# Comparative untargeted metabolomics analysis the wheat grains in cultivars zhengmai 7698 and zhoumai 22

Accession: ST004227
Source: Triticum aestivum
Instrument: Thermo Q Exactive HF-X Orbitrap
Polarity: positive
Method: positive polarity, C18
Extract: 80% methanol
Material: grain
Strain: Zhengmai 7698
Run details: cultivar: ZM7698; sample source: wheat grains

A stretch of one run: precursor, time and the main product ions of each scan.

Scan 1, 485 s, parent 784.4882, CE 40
#Mass,relative abundance [%]
725.4950,1
461.2044,6
300.9439,1
184.0734,100
146.9819,2
125.0000,18
124.9377,3
104.1074,1
98.9846,2
86.0970,22
71.0737,2
60.0815,4

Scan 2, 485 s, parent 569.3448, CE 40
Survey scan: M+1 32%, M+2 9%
#Mass,relative abundance [%]
569.3445,100
300.9728,3
142.9382,1
113.9562,1
107.9536,1
93.9732,1
90.9769,2
64.9779,1

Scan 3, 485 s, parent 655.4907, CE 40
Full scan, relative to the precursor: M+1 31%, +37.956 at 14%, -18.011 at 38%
#Mass,relative abundance [%]
655.4920,100
417.8616,2
372.8766,2
300.9828,5
300.9404,3
244.9883,2
213.8214,30
67.0550,2
62.0525,2

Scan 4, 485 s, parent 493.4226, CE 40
#Mass,relative abundance [%]
493.4201,100
461.3005,7
381.1866,12
300.9481,8
288.9220,94
243.1206,9
220.9343,40
171.0629,15
155.0683,18
127.0367,14
112.0495,8
111.0416,8
90.9771,74
83.0108,10

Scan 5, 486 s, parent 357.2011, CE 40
#Mass,relative abundance [%]
357.2005,100
343.2159,2
300.9639,9
296.2934,3
288.9217,45
287.0081,6
270.9748,3
220.9343,39
220.9099,2
91.0579,12
90.9771,69
75.0440,2
73.0474,11
64.9781,2

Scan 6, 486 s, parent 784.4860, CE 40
#Mass,relative abundance [%]
725.4988,1
461.2042,6
184.0733,100
146.9818,2
124.9999,17
124.9378,3
104.1074,1
98.9847,2
86.0969,21
71.0736,2
60.0815,3

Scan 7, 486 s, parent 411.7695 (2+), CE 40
#Mass,relative abundance [%]
505.3514,19
504.3438,72
503.3312,23
502.3298,74
343.2229,31
339.2204,82
337.2046,75
321.2107,46
320.1985,20
319.1941,100
215.6540,36
163.0156,23
125.0001,23
86.0969,70

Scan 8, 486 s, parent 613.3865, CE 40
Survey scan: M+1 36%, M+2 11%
#Mass,relative abundance [%]
613.3793,100
572.5710,29
300.9623,71
78.1109,27
73.0140,20
51.0089,24

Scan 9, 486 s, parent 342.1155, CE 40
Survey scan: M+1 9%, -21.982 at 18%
#Mass,relative abundance [%]
342.1160,100
329.1997,2
311.1891,3
310.1685,6
300.9643,3
293.1800,1
283.2634,8
282.1734,4
280.1580,1
181.0501,2
90.9768,1
84.9603,3
57.0705,1
56.9655,1

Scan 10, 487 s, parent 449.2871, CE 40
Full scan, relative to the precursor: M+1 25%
#Mass,relative abundance [%]
449.2851,100
337.1618,2
215.0893,1
199.0940,1
171.0631,1
127.0365,2
111.0418,2
83.0106,1

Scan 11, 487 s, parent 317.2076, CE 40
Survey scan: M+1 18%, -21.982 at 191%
#Mass,relative abundance [%]
317.2070,100
300.9510,1

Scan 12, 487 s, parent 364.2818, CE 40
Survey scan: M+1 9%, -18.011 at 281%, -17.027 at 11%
#Mass,relative abundance [%]
364.2859,100
346.2713,7
333.1732,5
276.1925,15
236.1624,12
215.0621,15
215.0243,9
207.1586,7
203.0532,11
164.1046,6
150.0898,6
94.0266,12
90.9769,18
81.0191,16

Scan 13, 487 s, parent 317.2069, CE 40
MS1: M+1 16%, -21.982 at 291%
#Mass,relative abundance [%]
317.2069,100
300.9503,1
213.5669,4

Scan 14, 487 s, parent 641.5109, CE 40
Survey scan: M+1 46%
#Mass,relative abundance [%]
641.5115,100
417.9185,2
383.0872,2
352.0680,2
300.9644,13
286.9904,7
230.8638,2
216.8261,2
69.0065,2
64.9286,2

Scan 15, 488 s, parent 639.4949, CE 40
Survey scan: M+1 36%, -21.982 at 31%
#Mass,relative abundance [%]
639.4979,100
359.2539,3
300.9658,12
213.8823,31
213.8567,9
93.9560,2

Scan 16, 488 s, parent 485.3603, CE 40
#Mass,relative abundance [%]
453.3720,54
411.1071,19
300.9804,21
300.9348,20
213.9251,21
213.8885,68
213.8492,100
213.8153,21
136.9303,19
90.9770,40
53.9295,19
53.9271,19
53.9020,20
53.8996,34

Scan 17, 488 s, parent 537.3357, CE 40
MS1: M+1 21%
#Mass,relative abundance [%]
537.3415,100
478.3367,2
477.3342,36
300.9875,1
300.9437,2
282.2791,3
281.2946,1
199.0939,2
171.0631,1
127.0369,1
111.0418,2
95.0860,1
93.0702,1
60.0451,1

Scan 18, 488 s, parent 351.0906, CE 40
#Mass,relative abundance [%]
351.0909,100
337.2048,54
322.9141,6
319.1925,53
300.9644,13
300.9165,8
282.9049,33
220.9339,13
218.8686,5
158.9283,4
110.9756,4
90.9771,69
84.9599,4
56.9655,11

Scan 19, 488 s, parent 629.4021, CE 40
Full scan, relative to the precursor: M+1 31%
#Mass,relative abundance [%]
629.3962,100
523.6055,4
460.2311,3
300.9803,14
300.9383,5
288.9219,4
203.0524,5
198.0117,3
90.9769,4
69.9310,4

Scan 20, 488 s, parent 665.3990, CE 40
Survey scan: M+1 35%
#Mass,relative abundance [%]
597.4131,46
301.0303,12
300.9633,100

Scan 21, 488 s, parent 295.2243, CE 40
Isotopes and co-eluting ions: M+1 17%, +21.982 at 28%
#Mass,relative abundance [%]
295.2243,100
226.9531,1
216.1708,1
214.9289,1
214.9164,1
214.8914,6
214.8716,1
158.9640,2
104.1435,1
90.9772,5

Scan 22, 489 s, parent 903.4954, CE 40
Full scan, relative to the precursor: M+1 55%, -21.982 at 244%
#Mass,relative abundance [%]
903.4946,46
623.2651,1
461.2039,6
325.2100,2
305.0007,4
300.9442,2
287.9929,2
286.9903,100
268.9797,6
216.1374,5
216.1104,5
190.7903,1
142.9482,2
124.9377,6

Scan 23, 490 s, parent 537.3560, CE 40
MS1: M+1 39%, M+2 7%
#Mass,relative abundance [%]
537.3491,73
518.3566,1
495.3459,2
478.3346,5
477.3336,100
300.9710,1
282.2764,2
135.1142,1
81.0690,1
53.0370,4

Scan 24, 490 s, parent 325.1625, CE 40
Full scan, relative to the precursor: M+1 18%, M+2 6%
#Mass,relative abundance [%]
325.1628,100
312.1941,2
311.1891,37
300.9521,2
293.1786,19
293.1407,1
256.9047,1
142.9387,2
110.9753,1
84.9602,1
81.0704,1
71.9525,2
64.9781,2
56.9656,9

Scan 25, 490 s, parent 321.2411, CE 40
#Mass,relative abundance [%]
300.9611,26
214.2536,100

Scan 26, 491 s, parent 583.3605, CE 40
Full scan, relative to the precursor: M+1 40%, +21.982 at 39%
#Mass,relative abundance [%]
583.3597,100
515.1498,2
451.9176,1
345.8965,1
339.1941,1
317.2070,1
311.1889,2
300.9838,2
300.9435,2
213.9046,18
213.8840,2
150.8289,1
90.9771,2
64.9781,1

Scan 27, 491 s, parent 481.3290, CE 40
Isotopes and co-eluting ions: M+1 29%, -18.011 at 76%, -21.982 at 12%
#Mass,relative abundance [%]
481.3302,100
467.3515,6
450.3430,3
449.3398,72
444.7807,1
418.9650,1
300.9758,4
282.9051,2
278.1450,1
215.1581,4
215.1320,12
206.9456,1
90.9770,4
64.9780,2

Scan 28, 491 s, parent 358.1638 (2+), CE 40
#Mass,relative abundance [%]
358.1638,100
317.1794,5
293.0547,8
277.1379,16
214.8207,6
158.9966,4
149.0124,12
147.0308,8
131.0016,14
98.9757,5
93.0703,6
81.0705,5
79.0548,4
67.0550,6

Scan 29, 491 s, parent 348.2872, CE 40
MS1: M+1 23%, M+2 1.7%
#Mass,relative abundance [%]
348.2874,100
300.9494,1
214.3737,3

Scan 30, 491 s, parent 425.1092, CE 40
#Mass,relative abundance [%]
425.1087,100
365.1937,2
300.9622,1
289.9249,1
289.1738,3
288.9219,29
220.9347,20
165.0915,1
135.1166,1
107.0858,1
95.0856,1
90.9771,35
84.0812,1
81.0702,2

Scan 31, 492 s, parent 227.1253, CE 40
#Mass,relative abundance [%]
227.1249,16
215.0701,2
158.9642,18
90.9770,100

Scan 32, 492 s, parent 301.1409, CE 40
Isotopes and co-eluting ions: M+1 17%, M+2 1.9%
#Mass,relative abundance [%]
301.1407,100
245.0788,2

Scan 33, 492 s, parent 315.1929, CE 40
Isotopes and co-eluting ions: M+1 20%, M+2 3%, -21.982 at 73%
#Mass,relative abundance [%]
315.1920,100
301.0590,3
300.9470,1
282.9042,1
232.9278,1
158.9284,1
84.9600,1

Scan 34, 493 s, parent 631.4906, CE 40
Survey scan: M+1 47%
#Mass,relative abundance [%]
631.4917,100
569.2192,1
319.2235,1
300.9790,3
300.9359,2
258.7592,1
202.1916,1

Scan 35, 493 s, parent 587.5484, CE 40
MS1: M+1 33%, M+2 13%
#Mass,relative abundance [%]
587.5473,100
530.1740,1
300.9728,6
214.1324,23
158.1788,1
90.9769,2
64.9780,1

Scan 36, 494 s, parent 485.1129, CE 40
#Mass,relative abundance [%]
485.1137,100
471.3846,2
453.3701,6
452.3629,1
300.9536,3
289.9669,2
90.9771,1
64.9781,2
53.9296,2
53.9271,2
53.9022,2
53.8996,3

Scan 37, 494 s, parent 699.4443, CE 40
#Mass,relative abundance [%]
662.0583,2
538.3047,12
537.3033,100
537.2098,3
487.7060,2
347.0922,6
300.9908,5
300.9489,10
296.0317,2
259.0771,3
185.0428,3

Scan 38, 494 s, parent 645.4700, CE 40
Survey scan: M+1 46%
#Mass,relative abundance [%]
586.3511,23
585.3395,100
534.4825,25
333.2051,38
300.9822,23
300.9433,43
271.2191,20
203.0534,32
177.9581,24
163.1086,22
100.9328,22
97.1287,20
55.0794,18

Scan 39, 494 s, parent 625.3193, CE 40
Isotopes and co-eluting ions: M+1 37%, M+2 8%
#Mass,relative abundance [%]
625.3143,100
463.2649,15
445.2564,23
300.9854,8
300.9414,9
203.0519,8
119.1154,2

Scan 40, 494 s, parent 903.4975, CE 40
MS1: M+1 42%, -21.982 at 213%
#Mass,relative abundance [%]
903.4946,44
518.6872,2
461.2047,7
305.0013,4
300.9766,4
286.9903,100
268.9798,6
181.0171,1
176.9920,1
142.9473,2
124.9375,6
123.0606,1
70.9716,1

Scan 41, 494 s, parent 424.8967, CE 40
#Mass,relative abundance [%]
365.1902,3
300.9635,5
289.9261,3
289.1750,9
288.9220,88
220.9347,54
135.1165,3
109.1013,3
95.0858,4
90.9771,100
84.0812,3
81.0702,2
62.9824,3
57.0705,2

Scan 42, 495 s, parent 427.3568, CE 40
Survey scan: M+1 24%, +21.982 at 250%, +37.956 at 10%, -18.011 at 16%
#Mass,relative abundance [%]
427.3612,100
309.2790,20
271.2062,22
215.8806,16
215.8538,19
109.1010,13
107.0856,15
97.1015,20
95.0859,17
83.0860,94
81.0703,22
69.0705,42
57.0707,18
55.0550,41

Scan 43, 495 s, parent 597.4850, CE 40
#Mass,relative abundance [%]
300.9596,66
203.0525,55
109.1010,40
95.0858,97
93.0704,80
81.0705,90
79.0545,64
67.0549,100

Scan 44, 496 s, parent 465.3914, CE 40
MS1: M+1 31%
#Mass,relative abundance [%]
465.3925,100
433.3434,1
350.1885,1
342.8656,1
300.9748,2
217.8838,7
217.8586,2
121.9168,1
90.9771,2

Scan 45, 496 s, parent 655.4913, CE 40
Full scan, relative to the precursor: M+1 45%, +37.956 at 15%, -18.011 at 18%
#Mass,relative abundance [%]
655.4915,100
608.2021,1
578.7888,1
459.8633,1
416.2856,1
300.9829,3
238.2785,1
213.8355,5
213.8091,12
119.0859,1

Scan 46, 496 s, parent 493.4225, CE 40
#Mass,relative abundance [%]
493.4228,100
461.2956,4
357.1492,2
356.9080,3
300.9627,6
288.9221,63
257.7703,2
226.9515,2
220.9347,23
184.0738,3
158.9644,2
104.1075,2
90.9771,47
64.9780,2

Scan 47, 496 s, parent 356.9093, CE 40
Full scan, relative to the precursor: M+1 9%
#Mass,relative abundance [%]
343.2161,5
325.2044,7
307.1981,4
300.9860,3
288.9221,65
287.0063,8
270.9766,6
220.9347,55
95.0858,3
91.0579,13
90.9771,100
81.0705,2
73.0475,14
62.9823,2

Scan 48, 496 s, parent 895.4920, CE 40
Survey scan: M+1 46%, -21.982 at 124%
#Mass,relative abundance [%]
895.4861,38
461.2053,3
453.2016,3
435.6837,3
305.0016,5
300.9645,12
300.9076,3
286.9904,100
286.9540,5
268.9798,5
124.9377,6

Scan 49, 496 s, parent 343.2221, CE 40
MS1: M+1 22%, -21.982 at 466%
#Mass,relative abundance [%]
343.2215,100
329.1996,1
325.2087,1
311.1899,1
293.1786,1
240.2324,1
181.0496,1
62.9822,1

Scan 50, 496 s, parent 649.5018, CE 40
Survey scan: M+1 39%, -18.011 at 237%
#Mass,relative abundance [%]
649.5026,100
541.1322,2
314.6394,2
303.4120,2
300.9724,5
278.6240,2
221.6196,4
221.5992,4
97.7507,2
86.3055,2
72.1681,2
72.1643,3

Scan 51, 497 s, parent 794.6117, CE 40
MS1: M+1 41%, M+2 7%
#Mass,relative abundance [%]
794.6139,100
484.3272,4
300.9891,1
300.9549,4
113.0041,1
70.9053,1

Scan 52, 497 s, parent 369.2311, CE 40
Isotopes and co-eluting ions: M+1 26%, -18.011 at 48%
#Mass,relative abundance [%]
356.2192,2
355.2154,19
351.2236,2
338.2092,10
337.2049,100
335.1886,2
320.1978,3
319.1945,28
310.2814,2
300.9778,2
215.2149,6
215.1886,3
110.9755,2
56.9656,8

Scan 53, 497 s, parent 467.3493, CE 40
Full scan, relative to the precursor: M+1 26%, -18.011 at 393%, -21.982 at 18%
#Mass,relative abundance [%]
467.3443,100
439.1700,24
435.2881,8
421.1551,6
330.9088,8
300.9629,10
262.9235,29
194.9356,16
90.9772,5
64.9781,29
51.9285,6
51.9260,5
51.9245,5
51.9221,5

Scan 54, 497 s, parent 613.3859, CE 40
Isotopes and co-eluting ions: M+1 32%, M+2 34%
#Mass,relative abundance [%]
613.3938,100
373.1614,15
341.2061,17
322.0577,16
300.9549,38
217.0484,34
215.9131,82
215.8862,80
171.9425,18
133.0267,16

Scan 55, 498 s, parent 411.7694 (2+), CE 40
#Mass,relative abundance [%]
504.3443,10
502.3287,11
344.2255,23
343.2221,100
339.2210,14
338.2083,3
337.2057,14
321.2103,8
320.1991,3
319.1945,16
214.5008,3
163.0157,4
125.0000,4
86.0970,11

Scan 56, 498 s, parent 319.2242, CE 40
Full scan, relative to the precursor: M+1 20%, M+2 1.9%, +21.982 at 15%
#Mass,relative abundance [%]
319.2240,100
300.9734,2

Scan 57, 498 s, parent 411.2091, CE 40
#Mass,relative abundance [%]
344.2259,13
343.2218,100
339.2204,8
337.2052,8
321.2100,4
320.1979,2
319.1943,12
163.0156,3
124.9994,2
95.0855,2
90.9770,3
86.0970,8
81.0702,2
56.9656,3

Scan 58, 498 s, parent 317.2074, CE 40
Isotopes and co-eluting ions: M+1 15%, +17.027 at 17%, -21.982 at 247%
#Mass,relative abundance [%]
317.2070,100
314.9509,1
300.9901,2
300.9498,5
298.0675,1
285.0934,1
249.9172,1
246.1821,3
208.1306,7
194.1162,4
95.0856,2
90.9765,1
62.9822,4
56.9655,1

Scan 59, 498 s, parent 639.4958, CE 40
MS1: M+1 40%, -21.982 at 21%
#Mass,relative abundance [%]
639.4966,100
598.9988,2
355.7148,2
336.7220,2
300.9689,8
286.9905,11
215.9370,2
151.1846,2
71.0562,2
71.0526,2
61.0170,2

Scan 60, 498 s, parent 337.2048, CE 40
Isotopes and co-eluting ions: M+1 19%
#Mass,relative abundance [%]
337.2042,100
335.1899,3
320.1981,3
319.1943,32
300.9643,1
213.9143,3
207.0990,1
128.9861,2
119.0178,1
110.9756,3
97.9679,2
71.9525,2
64.9781,1
56.9662,10

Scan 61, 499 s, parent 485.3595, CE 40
#Mass,relative abundance [%]
485.3630,100
471.1901,2
453.3701,6
300.9739,2
217.2395,6
217.2128,5
202.7581,1
90.9994,1
90.9765,2
79.0390,1
53.9298,3
53.9272,3
53.8995,3

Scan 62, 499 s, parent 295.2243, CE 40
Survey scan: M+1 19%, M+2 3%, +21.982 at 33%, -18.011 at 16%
#Mass,relative abundance [%]
295.2251,100
281.1432,3
277.2177,2
248.9021,2
226.9519,12
216.7825,7
216.7560,6
174.9002,2
158.9642,24
95.0862,3
90.9771,58
84.9602,4
81.0706,3
67.0548,2

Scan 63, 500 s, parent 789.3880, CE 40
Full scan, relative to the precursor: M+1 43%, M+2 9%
#Mass,relative abundance [%]
789.3820,100
627.3361,37
393.2626,4
365.1052,81
342.7068,4
330.2145,5
305.0846,5
303.0132,4
300.9510,13
214.0018,66
203.0552,6
198.9749,11
184.0739,12
93.9684,4

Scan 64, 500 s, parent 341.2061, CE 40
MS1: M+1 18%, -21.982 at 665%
#Mass,relative abundance [%]
341.2058,100
323.1890,1
300.9896,1
300.9467,1
204.9577,1
90.9771,3
80.9484,1
60.9582,1
57.0706,1

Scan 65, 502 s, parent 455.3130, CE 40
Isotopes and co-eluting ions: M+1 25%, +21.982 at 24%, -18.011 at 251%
#Mass,relative abundance [%]
455.3102,100
437.2988,5
300.9488,4
179.1065,3
154.9422,4
121.1014,2
107.0848,3
95.0856,3
93.0698,5
90.9768,2
81.0702,4
71.9522,2
55.0549,2

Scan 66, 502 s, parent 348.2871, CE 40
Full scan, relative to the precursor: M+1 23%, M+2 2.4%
#Mass,relative abundance [%]
348.2873,100
300.9559,2

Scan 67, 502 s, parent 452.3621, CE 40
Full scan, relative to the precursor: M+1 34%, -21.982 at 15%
#Mass,relative abundance [%]
452.3641,100
300.9791,1
214.3739,4
186.0647,2
50.2636,2
50.2606,3

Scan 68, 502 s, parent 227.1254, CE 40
#Mass,relative abundance [%]
227.1249,16
158.9641,19
90.9770,100

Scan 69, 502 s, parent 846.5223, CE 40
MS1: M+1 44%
#Mass,relative abundance [%]
778.5375,100
719.4532,35
523.1763,25
475.3276,22
300.9520,70
184.0732,46
146.9818,77
124.9996,20
86.0968,50

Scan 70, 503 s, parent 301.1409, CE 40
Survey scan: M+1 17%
#Mass,relative abundance [%]
301.1407,100
245.0788,1

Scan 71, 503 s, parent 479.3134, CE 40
#Mass,relative abundance [%]
479.3148,100
461.2671,3
456.2176,4
447.2494,19
411.2079,3
344.2241,4
343.2220,51
300.9752,4
188.0449,2
184.0743,3
163.0158,2
90.9769,3
86.0966,4
64.9780,1

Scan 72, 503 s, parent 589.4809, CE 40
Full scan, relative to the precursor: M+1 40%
#Mass,relative abundance [%]
589.4806,100
521.2471,4
406.0620,2
300.9683,9
264.8047,2
213.2546,5
213.1886,3
198.9749,4
81.0704,3
77.0780,3
64.9781,4

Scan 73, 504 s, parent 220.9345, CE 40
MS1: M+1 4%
#Mass,relative abundance [%]
162.1279,1
160.0754,3
148.0756,3
146.0599,1
138.0910,3
96.0812,2
90.9771,100
84.9603,1
74.0607,2
58.0659,47

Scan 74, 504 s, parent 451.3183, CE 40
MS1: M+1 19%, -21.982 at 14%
#Mass,relative abundance [%]
451.3174,100
437.1223,2
315.1910,9
300.9643,13
287.2447,2
223.7932,2
186.0655,2
64.9779,3

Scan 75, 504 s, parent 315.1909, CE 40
#Mass,relative abundance [%]
315.1865,100
302.0598,3
301.0595,21
300.9568,6
285.0305,4
283.0476,2
282.9048,6
268.9976,4
250.9388,2
232.9288,4
214.7928,20
158.9285,3
84.9603,4
62.9825,2

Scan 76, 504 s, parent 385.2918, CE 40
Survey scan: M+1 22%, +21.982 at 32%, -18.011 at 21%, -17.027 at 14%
#Mass,relative abundance [%]
385.2933,100
357.2463,2
339.2354,3
325.2095,1
321.2285,2
317.2074,1
300.9655,2
214.7839,6
214.7472,2
184.1620,1
181.0715,3
167.0563,1
77.9665,1
76.9400,1

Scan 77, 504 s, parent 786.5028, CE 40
#Mass,relative abundance [%]
463.2188,5
461.2032,8
186.0777,8
185.0769,20
184.0733,100
127.0034,1
126.0037,2
124.9999,20
124.9376,6
98.9844,2
87.1001,4
86.0969,23
71.0735,3
60.0815,4

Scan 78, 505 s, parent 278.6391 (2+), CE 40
#Mass,relative abundance [%]
317.1791,73
278.6393,100
250.9387,39
240.0994,55
232.9282,93
219.0572,59
201.0466,52
184.0734,38
158.9280,41
149.0234,67
129.5245,38
95.0860,49
81.0704,61
80.9484,60

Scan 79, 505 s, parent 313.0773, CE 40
#Mass,relative abundance [%]
300.0622,14
299.2578,4
299.0613,100
297.0453,6
284.0309,3
283.0301,24
281.0510,11
266.9990,18
265.0200,4
95.0860,3
91.0579,4
73.0474,9
71.0860,3
57.0706,4

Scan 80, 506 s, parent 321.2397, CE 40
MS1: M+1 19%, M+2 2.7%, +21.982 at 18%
#Mass,relative abundance [%]
321.2386,100
308.1887,2
303.2280,1
300.9820,2
300.9400,1
293.2138,1
290.1767,1
56.9654,1

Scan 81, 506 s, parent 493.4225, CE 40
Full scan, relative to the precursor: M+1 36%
#Mass,relative abundance [%]
493.4218,100
467.3787,2
358.1483,2
357.1478,10
356.9100,2
300.9520,9
289.9256,2
288.9218,58
243.1145,1
220.9346,25
158.9645,2
90.9771,48

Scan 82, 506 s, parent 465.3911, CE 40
#Mass,relative abundance [%]
465.3956,100
438.1462,4
317.2469,4
301.0592,10
300.9776,8
300.9420,5
298.9697,3
227.0410,7
225.0407,6
223.0627,5
214.8514,38
90.9770,4
73.0474,4
64.9056,3

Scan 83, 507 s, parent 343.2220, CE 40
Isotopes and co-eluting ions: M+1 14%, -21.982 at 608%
#Mass,relative abundance [%]
343.2216,100
300.9518,3
275.2172,1
240.2328,2
199.1196,1
181.0501,3
137.9272,1
119.0655,1
90.9767,2
84.9601,1
82.9454,1
64.9778,1
56.9655,1

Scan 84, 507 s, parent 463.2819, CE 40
#Mass,relative abundance [%]
445.2736,20
355.0696,19
300.0626,12
299.0617,69
297.0834,14
283.0300,12
281.0514,13
227.0225,19
225.0432,100
223.0641,64
188.0452,19
167.0562,13
91.0577,18
73.0473,24

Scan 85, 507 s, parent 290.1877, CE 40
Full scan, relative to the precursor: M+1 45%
#Mass,relative abundance [%]
258.0663,5
242.2481,9
222.9374,14
221.9381,38
220.9352,20
216.2700,11
216.2357,7
128.0023,10
109.9918,6
92.9812,5
91.9802,20
90.9771,100
88.0761,6
56.9656,5

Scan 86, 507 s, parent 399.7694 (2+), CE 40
#Mass,relative abundance [%]
479.3309,36
478.3288,95
340.2251,16
339.2209,100
322.2123,11
321.2102,59
320.1979,13
319.1959,16
313.2049,15
217.4819,22
163.0153,22
125.0000,24
86.0969,58
56.9656,23

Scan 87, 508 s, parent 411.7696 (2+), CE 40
#Mass,relative abundance [%]
505.3469,17
504.3438,63
503.3322,18
502.3282,60
343.2222,13
339.2203,73
338.2089,13
337.2045,71
321.2099,45
320.1983,18
319.1940,100
163.0153,28
124.9999,25
86.0969,69

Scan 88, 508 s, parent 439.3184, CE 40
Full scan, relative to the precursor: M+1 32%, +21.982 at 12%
#Mass,relative abundance [%]
439.3184,100
370.9431,3
300.9840,4
300.9412,4
138.9958,1
109.1011,1
107.0857,3
105.0704,1
95.0856,2
93.0701,2
90.9767,1
67.0545,1
64.9778,1

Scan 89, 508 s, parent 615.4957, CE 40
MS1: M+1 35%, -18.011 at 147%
#Mass,relative abundance [%]
615.4926,100
443.2397,2
300.9525,5
296.6907,2
155.0688,2
115.9658,2

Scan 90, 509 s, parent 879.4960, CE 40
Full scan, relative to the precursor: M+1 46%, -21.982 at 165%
#Mass,relative abundance [%]
879.4966,41
461.2032,4
437.2043,4
305.0016,3
300.9492,2
287.9936,1
286.9901,100
283.0194,8
268.9799,6
265.0058,2
142.9480,4
124.9376,6
93.0703,1
81.0706,1

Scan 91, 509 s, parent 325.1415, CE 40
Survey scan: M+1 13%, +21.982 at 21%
#Mass,relative abundance [%]
325.1415,100
311.1903,15
300.9640,3
293.1789,10
256.9053,3
233.0592,2
167.0862,2
142.9385,44
119.0859,2
109.1014,3
95.0859,2
84.9601,3
64.9779,5
56.9655,5
